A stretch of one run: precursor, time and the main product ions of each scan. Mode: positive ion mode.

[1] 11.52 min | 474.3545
457.286 100
456.241 17
433.207 4
432.075 5
431.078 9
429.921 4
429.259 7
421.350 3
418.194 2
416.214 5
415.161 6
414.279 3
411.391 5
401.149 5
393.092 4
383.319 3
369.171 3
367.334 3
356.196 2
344.189 2
339.208 2
333.270 2
298.961 3
252.244 2
169.049 2

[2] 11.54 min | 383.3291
366.300 18
365.263 100
355.428 6
354.326 5
347.137 7
339.705 13
325.208 9
323.060 18
320.166 8
319.199 6
271.169 14
269.073 7
257.283 6
253.258 7
247.183 69
241.097 8
239.225 8
231.196 5
193.111 7
189.158 5
185.041 7
176.053 6
175.130 9
163.159 24
161.114 7
149.075 11
109.031 6
103.039 19

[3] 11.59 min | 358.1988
316.947 47
308.815 15
299.220 100
290.352 16
274.970 24
274.937 19
273.228 19
256.961 38
234.957 37
232.961 25
231.851 16
216.947 33
214.953 24
197.188 24
179.847 19
167.818 15
149.022 73
141.937 15
91.054 56

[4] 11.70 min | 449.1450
433.243 4
432.349 3
431.291 33
405.740 3
404.736 3
394.183 2
393.059 71
391.220 4
390.331 3
389.083 4
313.247 100
289.216 3
211.183 4
193.058 4
155.003 6
137.032 3

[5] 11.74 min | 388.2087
371.105 9
370.186 9
343.915 7
343.060 100
341.651 3
328.751 8
325.182 12
311.064 2
307.121 2
283.188 4
197.120 2
162.978 43

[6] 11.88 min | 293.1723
276.237 18
275.142 30
265.164 5
257.138 2
251.198 2
250.151 57
247.292 2
237.020 28
236.160 84
235.221 7
234.125 4
233.103 6
229.153 3
221.114 100
210.138 9
196.212 5
181.173 4
178.091 18
170.151 4
164.060 14
153.109 5
141.157 3
138.136 14
124.050 12
113.145 3

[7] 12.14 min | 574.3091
557.399 100
556.345 41
530.867 10
529.971 31
514.538 15
507.604 54
502.015 17
500.340 6
493.277 20
487.767 8
474.337 7
473.024 6
469.437 10
462.398 9
458.447 8
455.123 6
446.251 9
396.447 8
389.441 33
385.406 9
377.346 6
368.212 6
319.234 7
299.113 6
274.171 8
237.214 9
147.092 8
123.081 5

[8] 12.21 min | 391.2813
374.215 4
373.291 14
347.965 3
347.167 4
346.276 3
345.231 2
331.238 4
279.074 98
261.123 26
167.005 21
148.960 100
113.091 39

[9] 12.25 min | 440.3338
440.332 100
423.285 29
422.276 13
415.009 2
405.443 2
396.985 3
395.271 6
381.246 8
377.324 2
363.278 6
347.344 2
279.209 4
261.227 7
243.033 7
237.186 2
219.209 9
187.194 2
184.073 2
177.151 2
163.138 2
149.029 4
144.969 6
137.120 2
134.948 2
131.008 2
123.138 2
121.160 2
95.132 2

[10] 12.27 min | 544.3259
186.076 23
185.076 36
184.072 100
124.999 3
104.106 2

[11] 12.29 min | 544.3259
527.288 4
526.301 100
524.330 2
499.363 2
477.970 5
444.246 5
185.990 21
184.975 29
183.972 65

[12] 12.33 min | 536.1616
476.084 3
415.034 39
359.026 16
344.974 21
341.016 6
326.963 3
299.060 100
283.029 2
281.049 50
239.093 6
225.041 3
223.062 9
221.083 10
184.072 5
167.054 15
149.044 43
112.075 3
104.106 2

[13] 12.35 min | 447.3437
432.227 3
417.216 4
389.219 100
374.196 10
361.025 3
360.181 6
346.165 28
345.155 3
344.187 5
155.009 4
149.022 9
136.998 3

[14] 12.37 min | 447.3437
431.095 43
430.372 11
429.287 10
415.427 2
405.024 2
403.987 2
402.989 5
390.222 7
389.146 100
387.971 4
387.061 7
346.177 3
311.247 5
307.100 20
289.068 50
210.983 3
148.958 4
141.006 31
99.126 5
85.083 6

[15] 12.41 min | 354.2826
337.159 37
336.254 10
309.229 4
299.174 8
267.118 3
255.153 11
199.117 4
175.059 70
103.008 100

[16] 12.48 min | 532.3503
532.353 4
487.293 27
458.219 6
431.231 81
375.169 100
338.275 8
319.108 5
214.000 3
212.999 4
196.004 4
195.001 22

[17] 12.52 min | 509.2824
492.167 6
491.258 39
490.115 3
473.324 17
465.836 5
464.681 9
454.329 3
450.279 3
449.187 7
439.178 2
417.240 10
406.252 4
353.071 4
345.029 2
337.235 100

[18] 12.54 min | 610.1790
505.195 3
489.054 2
418.992 9
415.034 9
400.981 11
373.073 2
355.067 100
344.974 5
299.059 23
285.008 33
281.049 11
239.093 16
225.040 2
221.083 24
167.054 4
149.044 14

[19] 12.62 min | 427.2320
410.148 3
409.336 9
384.054 2
383.138 3
382.295 6
367.071 3
315.223 2
287.195 17
286.285 4
269.107 100
141.085 3
128.968 18
111.035 5

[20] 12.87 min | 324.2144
306.233 11
306.166 23
301.006 13
282.997 100
264.205 23
253.155 14
250.899 11
210.171 13
207.148 21
189.140 18
180.978 18
172.180 13
149.020 12
119.054 12
105.944 12
98.895 12

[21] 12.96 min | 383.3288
366.259 10
365.238 100
355.365 7
340.924 5
339.036 9
338.246 11
337.235 8
325.232 21
323.212 21
313.154 5
309.268 7
285.336 13
259.282 6
247.170 50
245.073 5
229.093 7
207.155 5
191.224 8
175.073 11
166.958 5
165.122 6
163.134 8
159.093 5
157.055 5
151.048 5
135.073 5
121.148 5
103.046 8

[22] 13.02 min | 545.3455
538.136 24
537.006 9
529.345 53
528.241 100
525.285 10
516.382 23
515.117 11
511.197 47
503.064 28
501.297 44
487.041 15
486.324 24
485.259 21
483.290 14
473.138 9
472.263 13
470.358 10
465.376 21
459.276 16
446.409 18
441.475 14
417.193 13
405.178 9
399.370 11
361.196 79
287.112 11
207.987 22
123.059 13

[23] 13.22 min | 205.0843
187.196 11
163.986 14
163.032 20
161.099 6
159.208 5
149.077 14
148.111 3
146.994 2
144.981 100
144.132 4

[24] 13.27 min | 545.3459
545.339 13
530.048 7
528.239 27
527.231 100
525.346 4
515.053 6
509.360 5
502.151 7
501.483 6
500.782 13
494.275 4
492.760 5
487.145 7
485.233 7
484.220 6
482.205 11
471.111 5
457.238 7
453.441 4
445.261 4
419.255 6
404.363 5
395.183 4
362.822 7
353.273 7
319.278 4
238.946 5
184.068 15

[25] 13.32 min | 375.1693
357.276 4
320.078 9
319.085 100
316.244 2
315.294 11
263.055 4

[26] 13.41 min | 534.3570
517.432 13
516.594 3
489.297 100
488.232 16
473.423 4
433.211 21
432.266 6

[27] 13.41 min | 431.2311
416.239 93
415.235 9
388.211 11
375.169 20
373.189 4
361.025 8
343.012 4
320.917 8
319.106 5
318.921 3
289.215 6
210.949 19
208.952 37
98.984 100

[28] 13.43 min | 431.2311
417.153 4
416.239 31
415.328 4
413.404 5
388.180 4
387.130 2
376.134 3
375.131 100
343.066 4
320.882 26
318.900 16
289.256 3
208.971 3

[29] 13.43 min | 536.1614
415.034 12
359.026 12
355.067 3
344.974 34
341.016 5
326.963 5
299.060 100
283.029 3
281.049 51
239.093 6
225.041 8
223.062 5
221.083 9
184.072 3
167.054 21
149.044 55

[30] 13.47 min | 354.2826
337.182 38
336.274 8
313.143 3
309.333 3
266.979 2
175.076 56
103.045 100

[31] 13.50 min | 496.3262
496.333 3
478.318 3
186.076 26
185.076 35
184.072 100
104.106 8

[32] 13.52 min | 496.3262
479.260 5
478.297 100
476.384 3
451.360 3
297.107 5
185.969 26
185.011 30
184.013 73

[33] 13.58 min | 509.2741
502.855 12
492.202 68
491.122 100
487.149 25
466.007 11
465.059 34
464.089 45
455.440 8
454.310 63
453.232 96
451.240 29
450.105 50
449.150 16
438.917 8
436.363 7
435.214 28
433.215 25
432.474 8
411.054 9
410.105 8
396.234 14
391.454 11
336.390 9
331.021 10
270.016 8
223.041 7
213.101 9
184.122 37

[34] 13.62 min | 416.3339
401.053 6
399.274 7
398.437 17
381.333 2
380.383 2
371.121 13
358.234 7
357.222 100
356.040 3
353.299 11
340.155 8
339.224 63
335.291 2
297.305 3
283.251 6
272.312 3
269.180 4
255.145 11
241.125 3
237.236 25
227.126 3
219.234 11
162.942 3
157.061 3
145.014 38
135.031 4
121.035 4
85.044 3

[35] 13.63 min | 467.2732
450.294 31
448.207 2
393.809 2
391.218 3
302.892 2
272.338 3
247.193 2
233.926 2
184.072 100
162.148 3
140.845 2
122.032 2
112.031 2
104.106 39

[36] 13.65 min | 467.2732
451.007 4
450.263 100
449.278 5
184.038 27
104.059 12

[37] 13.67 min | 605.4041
588.358 9
587.268 17
583.326 3
574.790 4
562.164 3
561.346 5
560.442 25
554.435 3
547.345 100
546.333 25
545.294 11
532.357 5
531.337 3
513.440 6
503.144 14
472.545 3
411.145 2
323.143 2
321.281 5
303.076 3
294.185 2
267.189 10
266.059 3
265.205 14
247.217 6
203.017 2
165.047 3

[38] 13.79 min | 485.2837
483.032 15
477.442 22
476.809 9
476.097 8
468.278 49
467.372 100
463.481 11
456.999 15
454.361 10
453.302 8
443.893 14
443.095 15
440.666 50
431.790 10
427.323 25
426.042 27
425.260 24
422.855 13
422.208 11
416.386 9
407.809 12
404.145 8
393.459 9
390.977 9
341.290 8
339.323 14
259.285 11
257.114 10

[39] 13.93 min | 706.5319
706.525 4
696.576 3
688.910 3
687.991 3
662.517 6
661.485 6
655.281 5
647.460 3
646.508 4
634.056 2
624.400 2
613.962 5
613.188 18
604.244 2
603.116 13
570.411 2
221.199 3
184.003 100

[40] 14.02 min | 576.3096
560.192 5
559.336 100
558.239 21
544.513 3
524.468 3
517.155 7
516.237 40
502.333 2
457.266 3
447.259 2
277.222 2

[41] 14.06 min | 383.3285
383.330 45
373.659 3
366.333 10
365.232 66
353.127 5
349.344 6
337.157 3
326.245 3
325.226 7
324.062 4
323.183 7
301.202 4
297.069 4
271.861 3
271.091 100
257.296 4
255.219 4
253.198 6
247.234 23
239.195 5
229.160 5
219.202 3
197.155 3
191.115 5
175.121 4
149.040 3
123.092 4
103.110 7

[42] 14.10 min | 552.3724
550.235 13
544.007 25
536.269 15
535.253 91
534.297 100
530.755 23
516.279 38
508.991 30
507.943 19
507.295 20
502.472 20
500.806 21
494.265 62
493.315 21
492.127 18
489.210 32
478.313 15
464.946 24
445.305 25
411.348 37
406.921 12
381.082 15
366.135 13
265.188 11
254.271 11
240.278 13
184.092 17
123.061 12

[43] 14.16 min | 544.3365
527.289 8
526.310 92
481.293 4
302.214 3
284.203 24
184.804 3
184.034 100

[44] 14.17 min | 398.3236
381.250 7
380.244 10
353.245 6
340.315 5
339.217 100
299.126 55
297.274 6
284.228 2
283.200 7
269.225 11
255.173 11
242.923 2
241.164 5
237.226 23
227.155 4
219.242 14
199.080 11
181.193 3
171.098 2
157.104 4
85.063 8

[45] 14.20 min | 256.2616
240.184 4
239.135 27
238.253 100
236.229 3
223.189 5
221.204 24
215.224 7
214.119 4
200.218 4
198.101 14
197.057 14
196.071 15
186.023 7
183.126 6
180.094 19
174.111 3
168.110 6
156.194 4
154.044 6
150.023 3
142.092 7
141.095 14
139.174 3
136.091 5
129.057 4
121.158 3
112.124 4
71.099 12

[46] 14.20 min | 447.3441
432.245 3
417.215 11
391.197 3
389.219 100
374.196 12
373.191 7
361.189 10
360.183 8
359.173 5
358.027 3
346.164 43
345.158 11
344.184 9
329.162 7
284.755 3
271.799 2
216.134 3
150.947 3
149.022 11
134.981 3

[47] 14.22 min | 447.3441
432.086 6
431.066 37
430.278 11
429.275 11
415.298 2
403.042 3
390.047 4
389.181 100
388.174 2
387.234 5
385.948 4
359.212 2
307.135 21
289.158 39
288.240 3
141.055 30
99.091 6

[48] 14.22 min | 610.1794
418.992 8
415.035 8
400.981 10
355.067 100
344.974 5
299.059 22
285.008 30
281.049 12
239.093 16
225.041 3
221.083 25
184.072 3
167.054 4
149.044 15

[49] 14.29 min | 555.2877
546.928 4
538.327 10
537.239 100
533.638 2
497.251 4
494.966 2
482.257 10
313.220 32

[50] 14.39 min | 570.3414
552.332 2
186.076 20
185.076 35
184.072 100
124.999 3
104.106 3

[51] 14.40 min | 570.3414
553.369 4
552.262 100
550.397 4
185.946 12
184.958 23
184.001 59

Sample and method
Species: Mus musculus
Method: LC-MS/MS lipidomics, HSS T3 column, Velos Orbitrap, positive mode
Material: lung
Strain: C57BL/6J
Title: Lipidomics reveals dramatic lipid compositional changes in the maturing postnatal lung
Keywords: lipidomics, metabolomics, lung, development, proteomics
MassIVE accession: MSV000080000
